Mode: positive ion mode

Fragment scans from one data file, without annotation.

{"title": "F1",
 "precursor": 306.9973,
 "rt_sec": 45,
 "mass_to_charge": [306.997],
 "rel": [100]}

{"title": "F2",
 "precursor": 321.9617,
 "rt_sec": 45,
 "mass_to_charge": [319.967,321.962],
 "rel": [6,100]}

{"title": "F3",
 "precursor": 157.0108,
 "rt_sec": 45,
 "mass_to_charge": [157.011],
 "rel": [100]}

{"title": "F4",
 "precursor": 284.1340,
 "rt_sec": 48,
 "mass_to_charge": [284.134],
 "rel": [100]}

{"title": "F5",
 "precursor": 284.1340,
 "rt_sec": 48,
 "mass_to_charge": [61.671,63.861,73.684,73.739,74.114,96.839,139.116,226.478],
 "rel": [77,81,85,74,100,79,85,86]}

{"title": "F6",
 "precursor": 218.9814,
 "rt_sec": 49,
 "mass_to_charge": [218.981],
 "rel": [100]}

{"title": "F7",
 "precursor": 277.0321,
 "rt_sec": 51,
 "mass_to_charge": [277.032],
 "rel": [100]}

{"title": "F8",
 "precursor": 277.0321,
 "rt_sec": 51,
 "mass_to_charge": [50.004,81.058,184.084,277.032],
 "rel": [27,28,28,100]}

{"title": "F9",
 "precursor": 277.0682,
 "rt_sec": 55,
 "mass_to_charge": [277.068],
 "rel": [100]}

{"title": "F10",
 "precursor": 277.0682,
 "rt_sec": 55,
 "mass_to_charge": [54.003,54.071,74.105,80.904,179.814,186.021,191.883,257.190,277.068],
 "rel": [30,32,32,35,36,38,36,39,100]}

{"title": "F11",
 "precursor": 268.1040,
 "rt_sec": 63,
 "mass_to_charge": [268.104],
 "rel": [100]}

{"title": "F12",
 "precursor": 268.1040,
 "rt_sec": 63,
 "mass_to_charge": [136.062,268.104],
 "rel": [100,13]}

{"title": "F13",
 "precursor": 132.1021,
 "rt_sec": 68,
 "mass_to_charge": [128.107,132.102],
 "rel": [3,100]}

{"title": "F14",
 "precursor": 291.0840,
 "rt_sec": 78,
 "mass_to_charge": [291.084],
 "rel": [100]}

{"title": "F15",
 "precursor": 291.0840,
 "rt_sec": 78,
 "mass_to_charge": [74.099,122.925,258.962,291.084],
 "rel": [18,34,15,100]}

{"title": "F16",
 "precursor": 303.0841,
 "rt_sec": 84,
 "mass_to_charge": [303.084],
 "rel": [100]}

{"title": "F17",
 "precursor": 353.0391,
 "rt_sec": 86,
 "mass_to_charge": [353.039],
 "rel": [100]}

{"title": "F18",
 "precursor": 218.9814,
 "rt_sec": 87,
 "mass_to_charge": [218.981],
 "rel": [100]}

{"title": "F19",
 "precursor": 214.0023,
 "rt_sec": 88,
 "mass_to_charge": [214.002],
 "rel": [100]}

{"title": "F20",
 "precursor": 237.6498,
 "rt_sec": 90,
 "mass_to_charge": [237.650],
 "rel": [100]}

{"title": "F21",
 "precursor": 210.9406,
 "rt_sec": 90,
 "mass_to_charge": [210.941],
 "rel": [100]}

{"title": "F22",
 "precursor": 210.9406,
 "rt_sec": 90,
 "mass_to_charge": [51.557,54.933,74.112,96.834,114.745,137.547,189.615,210.941],
 "rel": [93,81,100,98,82,75,79,94]}

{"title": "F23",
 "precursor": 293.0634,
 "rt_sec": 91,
 "mass_to_charge": [289.068,290.076,293.063],
 "rel": [2,3,100]}

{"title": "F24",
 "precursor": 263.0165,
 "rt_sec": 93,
 "mass_to_charge": [263.016],
 "rel": [100]}

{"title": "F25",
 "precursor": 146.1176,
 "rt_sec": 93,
 "mass_to_charge": [142.123,146.118],
 "rel": [2,100]}

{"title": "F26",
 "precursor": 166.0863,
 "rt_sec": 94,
 "mass_to_charge": [166.086],
 "rel": [100]}

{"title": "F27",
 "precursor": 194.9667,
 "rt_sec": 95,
 "mass_to_charge": [194.967],
 "rel": [100]}

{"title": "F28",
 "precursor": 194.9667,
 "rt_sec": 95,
 "mass_to_charge": [89.060,147.833,194.967],
 "rel": [100,41,67]}

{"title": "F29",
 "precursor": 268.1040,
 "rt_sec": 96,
 "mass_to_charge": [268.104],
 "rel": [100]}

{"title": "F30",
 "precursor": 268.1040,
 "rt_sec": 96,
 "mass_to_charge": [136.062,268.104],
 "rel": [100,17]}

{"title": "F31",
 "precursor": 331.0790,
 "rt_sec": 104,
 "mass_to_charge": [331.079],
 "rel": [100]}

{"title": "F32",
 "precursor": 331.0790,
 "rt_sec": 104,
 "mass_to_charge": [57.950,240.799,253.119,280.330,331.079],
 "rel": [4,4,4,4,100]}

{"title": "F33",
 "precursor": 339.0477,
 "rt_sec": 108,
 "mass_to_charge": [339.048],
 "rel": [100]}

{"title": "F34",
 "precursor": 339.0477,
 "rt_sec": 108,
 "mass_to_charge": [51.550,53.693,66.093,74.111,86.282,96.834,104.456,339.047],
 "rel": [26,24,24,34,24,53,28,100]}

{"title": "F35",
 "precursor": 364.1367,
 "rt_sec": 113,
 "mass_to_charge": [364.137],
 "rel": [100]}

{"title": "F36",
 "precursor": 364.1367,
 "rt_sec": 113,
 "mass_to_charge": [56.986,63.966,74.102,74.106,82.028,185.043,202.084,209.872,238.970,364.137],
 "rel": [1,1,1,2,1,1,6,1,1,100]}

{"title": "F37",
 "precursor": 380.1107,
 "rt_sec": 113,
 "mass_to_charge": [380.111],
 "rel": [100]}

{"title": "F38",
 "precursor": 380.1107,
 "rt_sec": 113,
 "mass_to_charge": [190.087,287.358,311.175,380.111],
 "rel": [1,1,1,100]}

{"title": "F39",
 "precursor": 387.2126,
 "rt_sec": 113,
 "mass_to_charge": [387.213],
 "rel": [100]}

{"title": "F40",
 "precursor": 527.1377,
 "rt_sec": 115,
 "mass_to_charge": [527.137],
 "rel": [100]}

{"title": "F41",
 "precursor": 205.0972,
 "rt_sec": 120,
 "mass_to_charge": [205.097],
 "rel": [100]}

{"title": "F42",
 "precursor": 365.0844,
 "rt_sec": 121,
 "mass_to_charge": [365.084],
 "rel": [100]}

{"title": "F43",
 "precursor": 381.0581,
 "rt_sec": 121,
 "mass_to_charge": [381.058],
 "rel": [100]}

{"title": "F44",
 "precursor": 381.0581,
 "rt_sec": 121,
 "mass_to_charge": [67.061,72.002,336.973],
 "rel": [85,87,100]}

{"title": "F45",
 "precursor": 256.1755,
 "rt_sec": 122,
 "mass_to_charge": [256.175],
 "rel": [100]}

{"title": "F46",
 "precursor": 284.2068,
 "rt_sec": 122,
 "mass_to_charge": [284.207],
 "rel": [100]}

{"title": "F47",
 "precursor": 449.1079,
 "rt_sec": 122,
 "mass_to_charge": [449.108],
 "rel": [100]}

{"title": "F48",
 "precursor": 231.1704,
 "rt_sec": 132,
 "mass_to_charge": [231.170],
 "rel": [100]}

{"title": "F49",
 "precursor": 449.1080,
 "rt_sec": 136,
 "mass_to_charge": [449.108],
 "rel": [100]}

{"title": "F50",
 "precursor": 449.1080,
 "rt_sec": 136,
 "mass_to_charge": [96.834,287.055,449.108],
 "rel": [1,100,5]}

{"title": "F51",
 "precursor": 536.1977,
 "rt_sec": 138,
 "mass_to_charge": [536.198],
 "rel": [100]}
